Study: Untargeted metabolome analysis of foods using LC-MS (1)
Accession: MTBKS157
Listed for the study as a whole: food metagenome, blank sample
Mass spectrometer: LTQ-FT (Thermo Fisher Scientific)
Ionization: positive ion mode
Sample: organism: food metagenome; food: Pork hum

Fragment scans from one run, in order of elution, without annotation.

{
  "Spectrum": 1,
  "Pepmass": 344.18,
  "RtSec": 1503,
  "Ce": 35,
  "msms": [[116.0368,24],[229.1418,100],[326.2766,9],[327.1871,4],[329.1446,5],[335.2032,7],[335.9595,9],[337.8277,5]]
}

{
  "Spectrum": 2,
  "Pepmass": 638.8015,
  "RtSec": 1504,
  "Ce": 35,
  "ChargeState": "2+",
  "msms": [[325.2102,15],[440.3027,17],[473.2164,13],[523.0165,12],[524.4623,19],[533.6379,30],[561.3666,14],[570.5969,41],[573.1049,28],[579.4861,38],[582.1876,13],[620.8594,100],[621.4882,66],[629.7970,65],[910.4338,17],[928.3720,18],[952.4411,71],[953.4454,12],[1039.6898,17],[1056.5950,20],[1057.5652,17],[1065.6541,16]]
}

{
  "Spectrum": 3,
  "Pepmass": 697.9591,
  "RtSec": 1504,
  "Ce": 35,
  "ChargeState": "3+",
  "msms": [[789.1137,22],[789.9397,8],[1867.5758,5],[1940.8427,17],[1944.0009,6],[1946.6134,5],[1947.8734,6],[1959.3082,7],[1962.4530,25],[1964.5494,17],[1965.6267,5],[1974.6019,13],[1980.4558,81],[1982.6310,8],[1984.5546,7],[1985.4592,8],[1990.6829,7],[1992.9078,14],[1993.6652,5],[1994.7865,33],[1997.2228,100],[1999.3264,20]]
}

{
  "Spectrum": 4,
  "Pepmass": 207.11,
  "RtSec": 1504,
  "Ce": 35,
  "msms": [[88.9925,29],[112.9771,5],[133.0831,71],[145.0704,72],[150.9475,100],[178.8896,4],[188.8000,29]]
}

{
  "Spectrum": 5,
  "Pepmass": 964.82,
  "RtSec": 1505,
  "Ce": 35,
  "msms": [[529.5851,17],[875.5814,100]]
}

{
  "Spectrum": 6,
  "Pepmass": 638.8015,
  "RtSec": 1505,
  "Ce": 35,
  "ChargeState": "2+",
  "msms": [[308.2336,7],[325.2156,7],[529.0292,7],[533.3319,16],[565.4800,12],[570.6359,35],[573.0534,7],[579.3643,45],[580.4661,12],[581.9498,16],[621.1721,100],[621.9948,24],[630.0797,71],[630.9836,10],[737.9949,7],[893.5754,6],[895.6514,9],[928.4257,17],[952.5176,23],[953.6074,14],[1056.4773,21],[1057.5917,15]]
}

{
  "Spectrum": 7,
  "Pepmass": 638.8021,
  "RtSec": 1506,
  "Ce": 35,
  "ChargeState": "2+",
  "msms": [[325.3771,34],[440.3925,28],[452.8160,28],[565.4575,29],[570.5148,61],[571.1472,35],[574.7545,22],[579.5004,78],[582.6948,29],[598.4131,43],[608.2674,36],[620.8056,72],[621.5750,26],[622.6075,25],[630.1096,100],[679.4719,30],[720.9792,22],[895.6306,29],[910.6592,43],[952.7033,56],[953.6109,22],[1056.4761,88]]
}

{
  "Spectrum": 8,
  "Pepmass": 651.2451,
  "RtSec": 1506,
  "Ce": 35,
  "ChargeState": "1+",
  "msms": [[248.9813,8],[288.1255,11],[297.8640,12],[300.9182,8],[316.1450,14],[318.0605,8],[344.3129,7],[367.2811,21],[385.0229,27],[387.3528,12],[403.1423,20],[404.9520,29],[423.1613,30],[500.2203,66],[518.1350,100],[542.9703,17],[557.9780,16],[595.0264,10],[604.5494,7],[615.5453,43],[633.4253,82],[635.4760,14]]
}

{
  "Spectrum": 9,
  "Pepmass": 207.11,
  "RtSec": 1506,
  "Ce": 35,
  "msms": [[128.9298,6],[132.9439,47],[144.8953,21],[151.0343,100],[160.8559,8],[179.0983,39]]
}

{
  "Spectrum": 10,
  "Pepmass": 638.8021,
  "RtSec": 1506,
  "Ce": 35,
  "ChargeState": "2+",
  "msms": [[308.1631,13],[325.1140,14],[533.1555,30],[565.3626,19],[570.5149,58],[573.6470,10],[579.3447,46],[580.0709,13],[581.8139,22],[582.4272,11],[608.1161,18],[613.0017,19],[621.2618,100],[622.1234,20],[630.2366,96],[911.2986,11],[928.4853,25],[952.5283,43],[953.4821,20],[1056.5121,25],[1057.5332,30],[1140.2074,11]]
}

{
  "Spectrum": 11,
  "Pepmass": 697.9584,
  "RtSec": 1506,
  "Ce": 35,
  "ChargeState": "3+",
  "msms": [[789.2541,72],[1849.4830,17],[1869.5950,39],[1909.0969,36],[1912.0984,43],[1913.8287,24],[1919.6298,45],[1932.8937,60],[1937.3127,36],[1939.3412,23],[1940.5022,21],[1944.4402,53],[1948.0255,26],[1951.0875,48],[1965.4359,61],[1975.5370,15],[1982.1975,16],[1983.9124,100],[1985.8429,47],[1989.4568,27],[1991.7576,45],[1993.3010,20]]
}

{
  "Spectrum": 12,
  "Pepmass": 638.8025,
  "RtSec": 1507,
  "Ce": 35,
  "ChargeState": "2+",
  "msms": [[307.3614,9],[325.2341,12],[545.7953,8],[562.5343,17],[565.1332,15],[566.1581,12],[567.7489,9],[570.6049,17],[572.6343,11],[579.3320,55],[580.1434,35],[604.6086,10],[607.8908,16],[621.2322,37],[621.9092,25],[630.0161,100],[630.9141,10],[813.7579,14],[952.4301,44],[1056.7114,26],[1057.3342,10],[1065.4661,10]]
}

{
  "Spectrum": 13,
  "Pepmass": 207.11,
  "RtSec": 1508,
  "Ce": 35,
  "msms": [[89.0611,16],[127.0446,7],[133.0712,57],[150.9286,100],[161.9726,7],[163.1630,9],[189.1482,29]]
}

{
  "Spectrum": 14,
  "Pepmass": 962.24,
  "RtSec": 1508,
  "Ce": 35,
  "msms": [[496.8112,59],[943.7363,100]]
}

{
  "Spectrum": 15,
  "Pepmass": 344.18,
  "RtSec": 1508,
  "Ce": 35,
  "msms": [[115.9805,18],[201.2216,9],[229.0350,100],[299.9117,6],[326.1129,14]]
}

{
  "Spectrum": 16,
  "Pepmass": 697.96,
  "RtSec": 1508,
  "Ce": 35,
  "msms": [[370.2524,15],[388.4610,19],[420.1465,18],[462.4840,10],[471.9240,10],[479.2026,15],[498.3644,25],[518.0342,12],[551.4835,37],[563.0554,37],[569.3121,74],[599.2053,58],[600.4462,45],[612.1277,36],[656.9046,27],[668.6298,17],[676.2536,23],[679.5745,31],[680.9029,18],[684.7320,25],[686.1464,100],[693.3557,75]]
}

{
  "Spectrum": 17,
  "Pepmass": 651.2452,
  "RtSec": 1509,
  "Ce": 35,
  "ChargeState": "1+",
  "msms": [[201.0785,5],[229.0564,24],[249.1499,9],[272.1312,4],[290.1295,10],[316.1376,10],[336.1811,16],[385.2128,24],[387.0917,7],[403.0421,7],[405.2053,12],[423.3022,72],[482.3386,6],[500.2208,39],[518.2455,100],[538.1788,5],[581.0360,10],[615.3340,24],[620.0616,8],[628.7435,8],[630.3752,15],[633.3649,68]]
}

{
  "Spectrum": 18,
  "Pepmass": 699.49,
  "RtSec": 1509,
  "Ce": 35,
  "msms": [[239.9270,18],[257.9269,24],[259.2836,12],[370.1425,16],[421.1019,15],[469.9882,15],[480.2592,21],[517.2622,20],[519.2064,27],[552.6745,14],[568.9227,17],[576.4856,31],[587.3711,17],[608.3641,76],[619.6069,44],[638.0118,62],[648.3640,14],[660.1302,73],[672.8947,20],[680.9794,100],[686.8096,65],[687.7042,44]]
}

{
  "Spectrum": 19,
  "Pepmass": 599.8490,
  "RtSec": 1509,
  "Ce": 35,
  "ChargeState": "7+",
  "msms": [[586.7691,6],[591.4127,7],[757.1953,7],[763.3145,7],[1826.4711,19],[1871.8624,62],[1907.0569,10],[1910.4847,17],[1928.5837,6],[1939.6765,17],[1948.0872,8],[1951.6512,23],[1973.0023,100],[1973.7594,9],[1976.3269,63],[1977.5325,22],[1981.0535,54],[1982.8060,58],[1984.2382,49],[1987.4266,10],[1994.4030,12],[1998.4071,8]]
}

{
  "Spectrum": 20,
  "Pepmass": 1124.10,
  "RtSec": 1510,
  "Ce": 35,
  "msms": [[779.0981,100],[1027.7075,50],[1108.9348,94]]
}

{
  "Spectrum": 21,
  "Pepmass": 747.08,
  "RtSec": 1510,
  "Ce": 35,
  "msms": [[222.2334,24],[323.0568,38],[353.2567,22],[465.2346,65],[467.2754,16],[468.1203,55],[480.3845,100],[509.8105,51],[553.3009,64],[555.6682,27],[564.1195,12],[583.4183,50],[615.1190,34],[649.4640,52],[689.1319,31],[710.0342,90],[728.0981,12],[729.1865,72]]
}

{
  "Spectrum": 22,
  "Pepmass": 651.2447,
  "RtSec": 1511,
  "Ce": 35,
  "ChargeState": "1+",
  "msms": [[201.2332,7],[290.2381,26],[316.2393,41],[336.2117,12],[367.2827,17],[385.3330,46],[387.2451,13],[405.3708,15],[423.2346,32],[454.0558,5],[486.2004,9],[500.0737,57],[518.1453,100],[521.1208,7],[579.2852,5],[611.2913,6],[615.4343,47],[633.2514,61]]
}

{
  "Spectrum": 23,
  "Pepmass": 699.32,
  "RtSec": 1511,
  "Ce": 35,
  "msms": [[240.0028,29],[472.1031,41],[476.0417,25],[492.0743,49],[498.2777,27],[510.1160,76],[512.2816,34],[525.4145,26],[569.9061,29],[591.7911,59],[601.0971,43],[606.6639,89],[635.8768,28],[652.2844,36],[655.5376,24],[668.8697,28],[673.3683,37],[681.3574,31],[683.4647,52],[686.9467,100],[687.8013,26],[689.5765,64]]
}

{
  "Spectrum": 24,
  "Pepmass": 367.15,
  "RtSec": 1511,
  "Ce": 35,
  "msms": [[188.0645,5],[204.9666,21],[225.9884,5],[227.1103,4],[229.1253,58],[229.9944,7],[247.0760,100],[249.8192,6],[254.2346,8],[267.1719,6],[271.1066,25],[276.0240,8],[281.0424,5],[296.2631,11],[300.1613,6],[301.2390,8],[314.1022,7],[331.0934,30],[349.2154,77],[350.2270,22],[354.8528,26],[357.9328,18]]
}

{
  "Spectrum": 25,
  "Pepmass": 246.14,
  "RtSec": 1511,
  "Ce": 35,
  "msms": [[132.0520,4],[200.0887,9],[211.0170,4],[227.9749,73],[228.9875,100]]
}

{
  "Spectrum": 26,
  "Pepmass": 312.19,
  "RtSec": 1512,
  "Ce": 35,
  "msms": [[166.0017,7],[169.0570,13],[197.0246,96],[213.1417,26],[294.1083,100],[303.1302,5]]
}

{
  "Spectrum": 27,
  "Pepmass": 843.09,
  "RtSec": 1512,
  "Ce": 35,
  "msms": [[416.2864,6],[689.2601,33],[744.3522,41],[753.7701,100],[763.5078,70],[766.4067,80],[780.2520,32]]
}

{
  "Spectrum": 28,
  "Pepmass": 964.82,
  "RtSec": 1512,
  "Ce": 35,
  "msms": [[530.3665,15],[816.9974,100]]
}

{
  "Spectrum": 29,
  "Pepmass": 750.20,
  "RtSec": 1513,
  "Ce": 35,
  "msms": [[344.2319,7],[421.2487,20],[488.9609,9],[524.4922,58],[549.2134,25],[585.1938,30],[591.1641,29],[604.1003,13],[617.3666,9],[618.4196,33],[650.3735,20],[652.6138,31],[659.8146,9],[664.7214,32],[667.1318,52],[685.2402,12],[690.8341,19],[702.3358,14],[715.5181,100],[716.2494,71],[718.0624,79],[732.9343,14]]
}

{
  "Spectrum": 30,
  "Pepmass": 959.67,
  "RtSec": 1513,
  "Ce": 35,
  "msms": [[255.2760,15],[392.3723,15],[859.0982,9],[917.4504,100],[921.1948,19],[934.9417,38],[942.7783,8],[943.3999,45]]
}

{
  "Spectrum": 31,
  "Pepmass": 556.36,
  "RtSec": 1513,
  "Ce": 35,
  "msms": [[246.2090,15],[311.9100,23],[322.8619,15],[329.2035,28],[364.0052,56],[368.4179,69],[391.1738,71],[419.7025,26],[423.8149,25],[466.2728,25],[502.3276,25],[512.3907,29],[518.4976,12],[524.5117,28],[525.7507,100],[534.3793,19],[537.3981,38],[538.7172,87],[546.9664,71],[547.6922,68],[550.0795,35],[552.6878,12]]
}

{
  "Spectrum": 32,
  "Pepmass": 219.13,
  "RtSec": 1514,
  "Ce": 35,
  "msms": [[132.0079,34],[173.0213,79],[201.0169,100]]
}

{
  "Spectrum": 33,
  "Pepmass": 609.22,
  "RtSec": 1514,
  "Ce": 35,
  "msms": [[331.1906,12],[357.3472,4],[390.1517,7],[407.2754,5],[442.1566,43],[443.3176,12],[460.3001,100],[519.1057,5],[543.9026,8],[571.4457,7],[576.2343,8],[591.2997,46],[592.3605,8],[593.5922,15],[595.1638,5],[599.4318,4],[600.8107,4]]
}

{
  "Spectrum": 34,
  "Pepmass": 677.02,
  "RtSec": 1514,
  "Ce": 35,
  "msms": [[272.8175,44],[356.8390,13],[466.3889,9],[510.3768,21],[535.4931,36],[539.4532,19],[542.4757,23],[562.5297,29],[575.5084,9],[580.4412,44],[623.0993,18],[629.0587,81],[658.3124,62],[659.3694,100]]
}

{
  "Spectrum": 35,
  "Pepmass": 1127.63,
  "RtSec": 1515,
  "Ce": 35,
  "msms": [[326.9215,10],[876.8700,100]]
}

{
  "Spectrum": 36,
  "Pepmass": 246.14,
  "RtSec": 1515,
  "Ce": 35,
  "msms": [[171.0101,5],[200.1499,8],[211.0622,9],[228.1088,84],[229.1204,100]]
}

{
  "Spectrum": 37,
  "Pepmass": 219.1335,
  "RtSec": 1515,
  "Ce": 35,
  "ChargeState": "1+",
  "msms": [[131.9975,36],[173.1045,73],[201.0637,100]]
}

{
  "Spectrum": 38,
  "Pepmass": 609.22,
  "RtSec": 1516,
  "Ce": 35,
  "msms": [[199.0529,15],[312.8210,5],[331.1360,29],[432.1584,10],[441.9840,32],[444.3399,6],[460.1785,100],[556.2050,4],[574.1550,16],[582.5587,6],[591.2515,33]]
}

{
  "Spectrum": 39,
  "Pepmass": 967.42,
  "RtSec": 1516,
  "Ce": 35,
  "msms": [[669.5771,13],[802.3101,22],[954.9194,100]]
}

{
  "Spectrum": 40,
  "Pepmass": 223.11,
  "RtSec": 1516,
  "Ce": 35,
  "msms": [[119.9235,100]]
}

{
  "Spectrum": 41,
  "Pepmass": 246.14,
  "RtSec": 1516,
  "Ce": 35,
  "msms": [[170.9778,7],[200.1530,10],[210.9886,7],[228.0414,73],[229.0110,100]]
}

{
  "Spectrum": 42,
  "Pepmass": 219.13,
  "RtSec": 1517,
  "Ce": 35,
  "msms": [[131.9365,34],[173.0716,80],[201.0148,100]]
}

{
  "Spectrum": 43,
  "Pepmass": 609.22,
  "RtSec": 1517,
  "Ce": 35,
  "msms": [[258.1142,8],[331.2224,10],[389.2587,5],[407.3425,10],[425.2230,9],[442.1029,32],[443.2159,9],[460.2253,100],[569.0809,5],[573.2280,6],[591.3336,48],[592.4182,5],[601.0439,9]]
}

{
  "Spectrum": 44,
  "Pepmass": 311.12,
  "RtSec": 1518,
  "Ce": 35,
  "msms": [[293.1354,100]]
}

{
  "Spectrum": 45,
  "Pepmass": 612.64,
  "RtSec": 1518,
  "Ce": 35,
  "msms": [[201.1610,49],[205.1534,52],[338.1641,57],[366.9519,31],[396.4246,75],[397.0283,48],[444.4044,23],[447.0595,87],[465.7625,57],[468.1664,69],[473.4104,100],[506.2605,38],[514.2264,79],[538.4778,65],[575.9189,25],[594.3920,33],[595.5136,92],[604.8414,73]]
}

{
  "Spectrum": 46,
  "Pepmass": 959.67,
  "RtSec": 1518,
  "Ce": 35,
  "msms": [[299.6743,20],[386.3326,11],[648.4014,8],[690.8648,9],[723.8136,9],[737.2014,23],[748.5974,18],[756.8893,41],[782.4701,21],[789.1635,30],[789.9288,8],[792.5753,9],[813.0577,10],[844.3533,13],[881.7026,23],[887.6095,15],[934.4324,34],[940.2419,20],[943.6285,100],[944.3079,47],[949.9495,17],[950.8233,10]]
}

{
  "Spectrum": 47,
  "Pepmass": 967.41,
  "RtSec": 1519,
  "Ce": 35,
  "msms": [[458.0071,13],[588.4013,12],[675.5234,16],[679.3105,28],[710.3929,8],[797.7347,70],[801.9487,42],[821.0904,20],[886.0297,100],[913.2612,17],[931.2055,19],[945.9748,76]]
}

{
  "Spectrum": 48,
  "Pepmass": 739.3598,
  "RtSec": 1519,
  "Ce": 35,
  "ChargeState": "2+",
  "msms": [[363.3296,10],[381.2709,12],[485.6871,24],[619.2026,23],[708.4854,32],[730.7451,43],[731.4517,13],[862.5239,31],[879.1155,17],[936.6438,14],[941.7902,16],[969.6857,10],[981.6221,18],[1008.0981,27],[1080.6217,17],[1097.6141,100],[1098.5681,31],[1152.8406,11],[1294.2812,15],[1322.5706,80],[1323.8890,18],[1324.8832,16]]
}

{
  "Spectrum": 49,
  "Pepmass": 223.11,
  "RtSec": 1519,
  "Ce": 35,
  "msms": [[119.9547,100],[205.2555,7],[206.1303,4]]
}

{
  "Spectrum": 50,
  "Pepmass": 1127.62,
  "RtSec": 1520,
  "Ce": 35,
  "msms": [[812.1193,70],[1109.4128,100]]
}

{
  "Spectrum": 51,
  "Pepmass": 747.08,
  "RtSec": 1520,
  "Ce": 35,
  "msms": [[514.6279,43],[581.5881,25],[582.4022,27],[594.1080,35],[596.1247,81],[614.6422,54],[625.6314,15],[627.4339,23],[632.6978,52],[635.3823,81],[654.9151,14],[658.6122,47],[694.4908,58],[707.4467,78],[715.3097,15],[728.7866,41],[730.0613,100]]
}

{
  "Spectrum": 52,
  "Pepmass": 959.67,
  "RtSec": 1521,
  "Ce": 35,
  "msms": [[376.3112,6],[570.2173,4],[607.8156,12],[609.3400,14],[621.9206,32],[740.2078,9],[844.5135,12],[861.3547,8],[862.4603,5],[917.5814,36],[938.0079,44],[943.7526,100]]
}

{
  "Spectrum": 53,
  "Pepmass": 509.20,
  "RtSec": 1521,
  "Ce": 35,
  "msms": [[212.2157,7],[229.9750,13],[247.2493,54],[263.1993,15],[377.2750,12],[395.1498,7],[417.4277,5],[436.2917,8],[445.0728,13],[450.2552,7],[472.9641,6],[474.0932,9],[491.2283,71],[492.1490,100],[492.7969,11],[495.8367,8],[498.4484,7],[499.4897,14],[500.7591,11]]
}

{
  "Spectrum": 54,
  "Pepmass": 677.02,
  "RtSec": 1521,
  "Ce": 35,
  "msms": [[329.1247,35],[330.1751,56],[348.3270,74],[363.8843,58],[415.4414,52],[443.2441,46],[462.4186,29],[493.0374,28],[499.4772,42],[503.5468,30],[528.0062,50],[530.5074,40],[546.2153,38],[557.3661,26],[610.1879,98],[625.0000,34],[630.9374,38],[641.1370,100],[650.1334,82],[653.0169,49],[659.5597,40],[664.2458,65]]
}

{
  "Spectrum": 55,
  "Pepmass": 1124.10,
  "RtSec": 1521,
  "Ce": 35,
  "msms": [[1025.2136,100]]
}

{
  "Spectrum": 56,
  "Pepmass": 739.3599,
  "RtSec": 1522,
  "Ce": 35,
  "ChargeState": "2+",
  "msms": [[381.3605,16],[471.2592,7],[492.3033,9],[537.8582,10],[618.6828,44],[641.0394,8],[667.0424,9],[703.5804,12],[708.5753,26],[717.1185,8],[727.1970,11],[730.3749,7],[731.0620,25],[841.5491,12],[894.3326,12],[969.5274,42],[1097.0657,10],[1097.6724,100],[1098.6401,29],[1162.2090,7],[1322.8905,54],[1323.9462,24]]
}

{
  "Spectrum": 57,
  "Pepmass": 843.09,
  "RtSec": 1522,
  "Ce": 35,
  "msms": [[462.8198,20],[642.3072,67],[815.7523,100],[823.9531,36],[833.2123,45]]
}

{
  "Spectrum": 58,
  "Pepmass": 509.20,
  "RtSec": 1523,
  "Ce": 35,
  "msms": [[212.0571,6],[230.2191,18],[246.8852,50],[290.1919,4],[359.0470,12],[377.2289,24],[378.1852,7],[411.2713,5],[414.1025,18],[451.1537,4],[452.2685,27],[459.5049,6],[463.0355,7],[473.4570,17],[474.3641,12],[483.5903,21],[491.3381,72],[492.2745,100],[500.1337,27]]
}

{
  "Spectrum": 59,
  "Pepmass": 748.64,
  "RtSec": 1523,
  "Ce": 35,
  "msms": [[558.3099,49],[572.4548,17],[675.0219,90],[684.4844,23],[713.2316,19],[726.8539,30],[730.4274,100],[732.8283,39]]
}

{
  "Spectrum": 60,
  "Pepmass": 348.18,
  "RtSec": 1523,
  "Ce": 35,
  "msms": [[136.0386,7],[148.0921,29],[173.0348,9],[200.9894,55],[229.0646,100],[233.0761,4],[261.1683,7],[275.1646,13],[299.0958,7],[330.2738,84],[339.7878,9]]
}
